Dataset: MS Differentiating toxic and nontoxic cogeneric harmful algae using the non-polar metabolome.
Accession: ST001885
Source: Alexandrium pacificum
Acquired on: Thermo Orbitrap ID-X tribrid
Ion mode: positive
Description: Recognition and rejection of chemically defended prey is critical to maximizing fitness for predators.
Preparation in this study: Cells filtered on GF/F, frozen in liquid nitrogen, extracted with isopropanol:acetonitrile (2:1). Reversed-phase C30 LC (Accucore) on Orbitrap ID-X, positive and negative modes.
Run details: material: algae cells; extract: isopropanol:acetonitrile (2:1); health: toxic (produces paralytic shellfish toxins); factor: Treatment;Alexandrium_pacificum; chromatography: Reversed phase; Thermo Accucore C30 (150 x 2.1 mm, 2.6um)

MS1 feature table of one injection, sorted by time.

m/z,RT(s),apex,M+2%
974.744,391,6.8e5,-
864.671,391,6.2e5,-
794.687,391,6.1e5,-
685.499,391,5.9e5,-
638.572,391,3.4e6,-
1238.050,391,1.0e6,24
612.593,391,9.2e5,-
622.661,391,8.8e5,-
643.527,391,8.2e5,-
790.656,391,7.6e5,49
838.677,391,7.2e5,-
927.669,391,6.6e5,24
570.546,391,6.2e5,-
816.614,391,5.8e5,-
173.448,391,5.7e5,-
653.548,391,5.4e5,-
642.603,392,1.0e6,-
895.621,392,2.6e6,-
856.703,392,1.6e6,17
918.698,392,1.4e6,-
769.574,392,1.2e6,-
792.614,392,1.0e6,-
667.527,392,6.4e5,-
647.559,392,5.4e5,-
688.587,392,5.2e5,-
662.572,393,3.7e6,14
1254.866,393,3.3e6,33
882.630,393,5.7e5,-
876.672,393,1.9e6,-
1372.832,393,1.2e6,42
1116.771,394,1.6e6,27
1355.805,394,1.5e6,27
1004.734,394,1.0e6,-
978.776,394,7.6e5,-
964.739,394,3.5e6,-
826.713,394,2.6e6,11
840.671,394,1.5e6,-
885.600,395,4.1e6,23
868.645,395,3.1e6,17
892.645,395,2.1e6,23
726.640,395,1.5e6,-
973.732,395,1.2e6,-
907.656,395,1.2e6,-
852.671,395,9.7e5,-
762.709,395,6.3e5,-
604.566,395,5.1e5,-
906.718,396,2.4e6,-
703.564,396,2.3e6,9
675.604,396,1.3e6,15
944.755,396,2.7e6,28
998.744,396,6.0e5,-
832.645,396,5.9e5,-
964.724,396,5.8e5,-
764.575,396,5.5e5,-
1194.785,396,5.3e5,-
921.679,397,2.1e6,17
856.645,397,1.9e6,-
748.567,397,8.9e5,-
943.734,397,7.9e5,-
750.559,397,6.5e5,-
1164.901,397,5.1e5,-
638.608,397,3.4e6,10
596.561,397,2.0e6,-
652.624,397,1.6e6,-
886.713,398,2.7e6,18
573.485,398,1.5e6,-
295.263,398,9.6e5,-
595.541,398,7.5e5,-
971.695,398,2.4e6,29
928.760,398,1.2e6,25
909.658,398,6.2e5,-
822.682,399,1.5e6,14
1369.821,399,1.1e6,36
1022.802,399,7.3e5,-
1062.833,399,4.1e6,20
1076.849,399,2.7e6,22
798.640,399,1.5e6,17
854.687,399,1.4e6,-
1386.848,399,1.3e6,26
883.643,399,1.1e6,-
1020.787,399,8.6e5,-
906.776,400,2.0e6,-
972.729,400,1.7e6,-
880.694,400,9.7e5,-
1582.138,400,9.0e5,57
942.739,400,8.1e5,-
802.656,400,7.2e5,-
761.641,400,7.2e5,-
1250.917,400,6.1e5,39
914.687,400,5.4e5,-
1024.760,400,5.3e5,-
862.656,400,5.3e5,-
1099.709,401,1.4e6,21
688.588,401,1.1e6,-
818.630,401,1.0e6,-
974.781,401,1.0e6,-
819.633,401,8.9e5,-
618.525,401,7.8e5,-
862.713,401,7.1e5,-
962.781,401,5.1e5,-
1120.769,401,1.9e6,-
948.765,401,8.6e5,-
970.771,401,8.0e5,-
910.714,401,7.4e5,-
988.797,401,6.2e5,-
948.729,402,3.8e6,16
598.577,402,3.3e6,14
910.692,402,2.5e6,-
934.692,402,2.1e6,25
911.616,402,2.0e6,19
806.687,402,1.9e6,11
967.758,402,1.8e6,-
991.758,402,1.8e6,-
898.713,402,1.7e6,45
990.755,402,1.5e6,-
882.718,402,1.3e6,-
928.703,402,1.2e6,-
994.722,402,1.2e6,31
740.640,402,9.8e5,-
874.714,402,9.5e5,-
692.583,402,7.9e5,-
842.630,402,7.3e5,-
784.624,402,6.9e5,-
858.718,402,6.6e5,-
766.656,402,5.6e5,-
879.691,402,4.1e6,-
894.661,402,3.8e6,-
906.260,402,3.6e6,60
976.739,402,3.1e6,23
904.761,402,1.4e6,-
954.746,402,1.2e6,-
954.718,402,1.2e6,-
873.701,402,7.2e5,-
768.651,402,5.6e5,-
806.630,403,3.9e6,17
742.598,403,8.8e5,-
884.755,403,7.7e5,-
1502.984,403,1.2e6,41
1332.913,403,1.2e6,34
783.648,403,7.5e5,-
782.645,404,8.4e5,-
1002.698,404,5.1e5,-
680.703,404,3.7e6,-
887.568,404,3.2e6,21
694.719,404,3.0e6,11
664.588,404,1.4e6,-
1047.819,404,1.1e6,-
1026.775,404,9.4e5,-
962.802,405,3.5e6,-
1118.787,405,3.4e6,23
976.818,405,2.4e6,24
1761.403,405,1.4e6,95
1048.821,405,1.2e6,-
872.698,405,1.1e6,-
969.759,405,1.0e6,-
884.697,405,9.7e5,-
1122.784,405,7.5e5,-
885.658,405,7.3e5,-
865.675,405,6.9e5,-
968.791,405,5.9e5,-
1787.418,405,5.7e5,-
922.770,405,5.2e5,-
1023.756,405,5.1e5,-
1004.791,405,1.3e6,-
1020.738,405,9.8e5,-
864.672,405,7.3e5,-
1777.355,405,6.3e5,105
1092.813,405,5.8e5,-
1094.787,406,4.0e6,24
932.732,406,3.4e6,-
887.616,406,3.1e6,20
1382.928,406,2.5e6,33
911.696,406,2.4e6,-
903.564,406,1.6e6,-
1018.807,406,1.1e6,-
938.723,406,7.3e5,-
1151.889,406,6.8e5,-
778.656,406,6.2e5,-
804.672,407,2.7e6,-
924.729,407,1.8e6,-
880.724,407,1.0e6,-
828.672,407,9.4e5,-
1748.292,407,9.3e5,-
719.559,407,7.8e5,-
850.750,407,7.3e5,-
650.609,407,5.4e5,-
930.661,407,5.1e5,-
900.729,407,4.5e6,27
1797.304,407,1.5e6,97
906.740,407,1.4e6,-
903.727,407,9.0e5,-
874.750,407,7.1e5,-
974.723,407,6.3e5,-
980.734,407,6.2e5,-
821.706,407,5.7e5,-
1828.375,407,5.7e5,-
970.807,407,5.4e5,-
856.703,408,3.0e6,-
992.770,408,2.7e6,-
959.687,408,2.6e6,-
988.818,408,2.5e6,25
988.739,408,2.1e6,-
1847.319,408,1.7e6,102
780.672,408,1.6e6,-
740.640,408,1.3e6,-
766.656,408,1.3e6,-
844.645,408,1.3e6,-
937.711,408,1.2e6,-
810.640,408,9.8e5,-
990.755,408,9.5e5,-
1823.319,408,9.2e5,89
950.780,408,9.1e5,-
914.636,408,8.7e5,-
849.701,408,7.4e5,-
1282.898,408,7.1e5,-
776.640,408,6.3e5,-
751.562,408,6.1e5,-
926.781,408,6.0e5,-
846.719,408,5.8e5,-
694.577,408,5.7e5,-
940.797,408,5.4e5,-
964.760,408,5.3e5,-
944.755,408,3.4e6,17
896.677,408,2.7e6,30
915.748,408,1.7e6,-
1028.849,408,1.3e6,-
1192.933,408,1.2e6,-
1254.866,408,1.2e6,-
173.448,408,1.1e6,-
647.459,408,8.5e5,-
508.545,408,5.5e5,-
792.606,408,5.1e5,-
974.744,409,3.0e6,-
914.745,409,1.8e6,-
1014.833,409,1.5e6,-
960.756,409,1.1e6,-
829.675,409,5.1e5,-
956.734,409,3.2e6,-
926.745,409,2.3e6,-
913.632,409,1.3e6,-
977.763,409,1.3e6,-
1000.797,409,1.2e6,28
848.698,409,1.1e6,-
1149.758,409,1.1e6,43
1232.964,409,7.1e5,-
990.812,409,5.6e5,-
861.659,409,5.4e5,-
884.734,410,4.5e6,17
994.771,410,4.0e6,23
887.568,410,2.7e6,-
1064.849,410,2.2e6,-
1170.818,410,1.5e6,-
822.719,410,1.4e6,-
976.760,410,1.3e6,-
1078.865,410,1.2e6,-
808.645,410,1.1e6,-
808.703,410,1.1e6,-
956.703,410,9.8e5,-
955.700,410,9.8e5,-
875.717,410,9.8e5,-
1008.765,410,9.2e5,-
1020.823,410,8.2e5,-
1014.812,410,7.8e5,-
668.583,410,7.2e5,-
848.734,410,6.8e5,-
811.643,410,6.6e5,-
782.630,410,5.5e5,-
1044.771,410,4.0e6,25
619.527,410,2.8e6,-
1216.065,410,2.4e6,-
764.640,410,2.0e6,86
832.703,410,1.6e6,-
579.535,410,1.5e6,-
911.674,410,1.5e6,-
1211.110,410,1.3e6,-
1006.807,410,1.2e6,-
936.677,410,1.1e6,-
874.714,410,9.2e5,-
786.640,410,7.8e5,-
834.718,410,7.6e5,-
738.625,410,6.0e5,-
1034.838,410,5.7e5,-
537.572,411,2.9e6,-
624.677,411,1.8e6,-
640.588,411,1.6e6,-
834.682,411,1.5e6,25
976.797,411,1.3e6,-
1005.716,411,1.1e6,-
638.692,411,1.1e6,-
860.729,411,1.0e6,-
806.687,411,1.0e6,-
1070.787,411,9.1e5,35
1008.290,411,8.2e5,-
1007.289,411,7.6e5,-
886.713,411,7.4e5,-
1203.811,411,5.4e5,-
889.632,412,3.9e6,14
1026.776,412,2.1e6,-
954.776,412,2.1e6,-
910.749,412,1.2e6,-
940.739,412,1.0e6,-
914.714,412,8.9e5,-
860.698,412,8.5e5,-
1024.854,412,7.6e5,-
796.646,412,7.2e5,-
796.703,412,6.6e5,-
770.687,412,6.6e5,-
1070.839,412,6.5e5,-
919.779,412,5.5e5,-
872.677,412,3.9e6,19
870.740,412,2.5e6,-
834.661,412,1.7e6,-
1127.741,412,5.7e5,-
976.739,412,5.4e5,-
1148.801,413,1.9e6,-
1801.334,413,1.6e6,74
656.583,413,1.3e6,-
928.759,413,6.2e5,-
1178.866,413,5.7e5,-
1851.350,413,2.4e6,91
1750.307,413,2.1e6,50
946.692,413,2.0e6,-
846.661,413,2.0e6,24
1027.779,413,1.7e6,-
990.755,413,1.7e6,-
758.630,413,1.3e6,-
1749.304,413,1.1e6,-
1308.913,413,7.7e5,-
830.666,413,7.6e5,-
572.561,413,6.4e5,-
1026.812,413,6.4e5,-
930.777,413,5.5e5,-
372.319,413,5.1e5,-
820.645,414,3.4e6,18
570.546,414,3.2e6,-
553.519,414,2.5e6,-
876.729,414,2.4e6,27
960.765,414,2.0e6,-
957.737,414,1.8e6,-
826.714,414,1.7e6,18
902.744,414,1.5e6,-
1146.818,414,9.0e5,-
690.604,414,8.9e5,-
654.640,414,8.5e5,-
862.683,414,8.2e5,-
1179.869,414,7.5e5,-
872.734,414,6.8e5,-
921.795,414,6.5e5,-
920.792,414,6.5e5,-
807.691,414,6.0e5,-
1648.261,414,5.9e5,-
1005.830,414,5.7e5,-
887.716,414,5.3e5,-
837.601,414,2.9e6,-
909.738,414,2.6e6,-
640.624,414,2.5e6,-
808.646,414,2.2e6,-
952.760,414,2.0e6,-
952.796,414,1.6e6,-
812.656,414,1.2e6,-
928.739,414,1.0e6,-
1381.928,414,8.7e5,-
855.669,414,8.1e5,-
966.812,414,7.2e5,-
898.750,414,6.8e5,-
876.765,414,6.2e5,-
887.674,414,6.2e5,-
1054.843,414,6.1e5,-
1068.860,414,5.7e5,-
1096.802,414,5.7e5,-
1003.774,414,5.6e5,-
889.712,414,5.4e5,-
1016.828,415,1.7e6,-
1010.781,415,1.6e6,-
900.765,415,8.7e5,-
770.630,415,7.2e5,-
914.781,415,5.6e5,-
979.815,415,5.5e5,-
1002.812,415,3.0e6,-
890.687,415,2.3e6,-
908.734,416,3.2e6,-
331.284,416,9.9e5,-
834.718,417,3.9e6,-
937.689,417,2.9e6,20
744.593,417,2.4e6,-
871.574,417,2.3e6,22
915.648,417,1.6e6,-
835.642,417,1.1e6,-
1014.755,417,9.8e5,-
989.721,417,7.6e5,-
906.776,417,6.1e5,-
900.729,417,3.7e6,-
898.692,417,3.3e6,-
980.770,417,3.1e6,-
926.745,417,2.6e6,-
994.786,417,1.9e6,-
860.734,417,1.9e6,-
1178.917,417,1.7e6,42
837.658,417,1.4e6,-
1192.881,417,8.4e5,-
